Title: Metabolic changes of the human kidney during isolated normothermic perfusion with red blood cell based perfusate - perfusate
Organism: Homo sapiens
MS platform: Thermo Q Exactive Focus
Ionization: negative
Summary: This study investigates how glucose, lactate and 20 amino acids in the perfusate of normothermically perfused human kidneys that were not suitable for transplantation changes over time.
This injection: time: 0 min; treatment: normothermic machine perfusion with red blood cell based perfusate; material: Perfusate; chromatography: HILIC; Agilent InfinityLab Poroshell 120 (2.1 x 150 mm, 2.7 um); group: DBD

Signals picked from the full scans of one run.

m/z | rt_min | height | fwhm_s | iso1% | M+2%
349.074 | 5.92 | 2.3e5 | 191 | - | -
105.019 | 5.93 | 4.0e4 | 3 | - | -
89.002 | 5.96 | 1.3e5 | 1 | - | -
89.047 | 5.97 | 1.4e5 | 13 | - | -
92.034 | 5.97 | 4.4e4 | 2 | - | -
89.048 | 5.98 | 5.6e4 | 4 | - | -
89.006 | 5.98 | 3.1e4 | 2 | - | -
276.077 | 5.99 | 1.3e5 | 67 | - | -
89.046 | 5.99 | 8.2e4 | 6 | - | -
183.097 | 6.02 | 5.6e4 | 221 | - | -
333.131 | 6.02 | 3.4e4 | 60 | - | -
148.096 | 6.03 | 1.1e5 | 279 | - | -
116.010 | 6.03 | 5.0e4 | 248 | - | -
126.905 | 6.05 | 4.3e4 | 239 | - | -
92.034 | 6.08 | 4.6e4 | 7 | - | -
183.027 | 6.08 | 3.4e4 | 56 | - | -
346.025 | 6.09 | 8.2e4 | 48 | - | -
89.001 | 6.11 | 1.1e5 | 3 | - | -
194.093 | 6.14 | 5.4e4 | 247 | - | -
89.002 | 6.15 | 1.1e5 | 3 | - | -
89.047 | 6.20 | 1.0e5 | 5 | - | -
169.834 | 6.21 | 2.0e5 | 147 | - | -
89.002 | 6.23 | 1.0e5 | 4 | - | -
89.046 | 6.31 | 9.2e4 | 4 | - | -
89.047 | 6.37 | 8.5e4 | 6 | - | -
155.874 | 6.37 | 4.5e4 | 103 | - | -
89.002 | 6.42 | 7.8e4 | 5 | - | -
127.001 | 6.43 | 1.3e5 | 34 | - | -
194.856 | 6.45 | 4.5e4 | 69 | - | -
89.047 | 6.47 | 6.3e4 | 3 | - | -
127.001 | 6.48 | 1.4e5 | 3 | - | -
89.001 | 6.54 | 5.9e4 | 1 | - | -
244.897 | 6.57 | 3.6e4 | 82 | - | -
176.983 | 6.59 | 3.5e4 | 68 | - | -
247.892 | 6.60 | 5.3e4 | 73 | - | -
89.047 | 6.64 | 6.5e4 | 7 | - | -
171.947 | 6.67 | 6.0e4 | 92 | - | -
217.878 | 6.73 | 4.5e4 | 106 | - | -
119.000 | 6.84 | 2.9e4 | 27 | - | -
187.051 | 6.89 | 3.6e4 | 21 | - | -
89.002 | 6.92 | 4.2e4 | 12 | - | -
196.853 | 6.94 | 4.0e4 | 126 | - | -
190.859 | 6.94 | 8.2e4 | 161 | - | -
196.903 | 7.04 | 5.4e4 | 201 | - | -
195.906 | 7.06 | 2.3e5 | 202 | - | -
192.911 | 7.08 | 7.5e4 | 202 | - | -
71.014 | 7.09 | 1.1e5 | 23 | - | -
293.175 | 7.10 | 3.6e4 | 35 | - | -
373.061 | 7.10 | 7.5e4 | 49 | - | -
192.856 | 7.10 | 5.1e4 | 120 | - | -
164.839 | 7.10 | 3.2e4 | 34 | - | -
554.346 | 7.13 | 6.9e4 | 29 | - | -
143.991 | 7.19 | 4.9e4 | 81 | - | -
278.077 | 7.21 | 5.5e4 | 42 | - | -
382.955 | 7.21 | 8.3e4 | 47 | 24 | -
71.014 | 7.22 | 1.4e5 | 8 | - | -
163.840 | 7.22 | 9.0e4 | 57 | - | -
119.000 | 7.22 | 2.9e4 | 20 | - | -
71.014 | 7.27 | 1.5e5 | 3 | - | -
165.837 | 7.28 | 8.3e4 | 61 | - | -
297.079 | 7.29 | 5.4e4 | 56 | - | -
140.986 | 7.30 | 8.3e4 | 121 | - | -
457.137 | 7.30 | 4.9e4 | 32 | - | -
89.002 | 7.31 | 2.9e4 | 7 | - | -
129.019 | 7.34 | 2.9e4 | 27 | - | -
237.014 | 7.35 | 3.0e4 | 40 | - | -
135.045 | 7.39 | 4.7e4 | 281 | - | -
116.972 | 7.40 | 5.1e4 | 89 | - | -
332.084 | 7.41 | 1.2e5 | 72 | - | -
282.033 | 7.42 | 4.6e4 | 45 | - | -
304.977 | 7.44 | 7.2e4 | 46 | - | -
319.006 | 7.44 | 6.9e4 | 36 | - | -
118.999 | 7.44 | 3.0e4 | 8 | - | -
321.003 | 7.44 | 3.0e4 | 27 | - | -
283.029 | 7.49 | 1.6e5 | 49 | - | -
280.986 | 7.49 | 4.1e4 | 25 | - | -
127.001 | 7.51 | 2.3e5 | 79 | - | -
214.047 | 7.51 | 4.6e4 | 133 | - | -
276.987 | 7.52 | 1.1e5 | 47 | - | -
287.082 | 7.55 | 3.3e4 | 6 | - | -
248.080 | 7.58 | 3.6e4 | 16 | - | -
129.019 | 7.61 | 3.1e4 | 4 | - | -
279.981 | 7.62 | 2.1e5 | 49 | - | -
226.065 | 7.63 | 6.3e4 | 34 | - | -
224.073 | 7.64 | 9.9e4 | 45 | - | -
384.970 | 7.64 | 3.7e4 | 56 | - | -
366.108 | 7.64 | 2.0e5 | 32 | - | -
374.149 | 7.64 | 7.0e4 | 31 | - | -
280.978 | 7.64 | 5.1e4 | 29 | - | -
547.168 | 7.65 | 3.8e4 | 27 | - | -
107.016 | 7.66 | 3.5e4 | 47 | - | -
286.025 | 7.70 | 8.1e4 | 45 | - | -
463.093 | 7.70 | 5.6e4 | 40 | - | -
119.000 | 7.72 | 3.6e4 | 13 | - | -
466.142 | 7.72 | 3.2e4 | 31 | - | -
105.989 | 7.72 | 3.9e4 | 80 | - | -
296.991 | 7.73 | 4.8e4 | 49 | - | -
232.105 | 7.74 | 4.3e4 | 26 | - | -
205.052 | 7.75 | 7.2e4 | 55 | - | -
181.138 | 7.75 | 3.4e4 | 4 | - | -
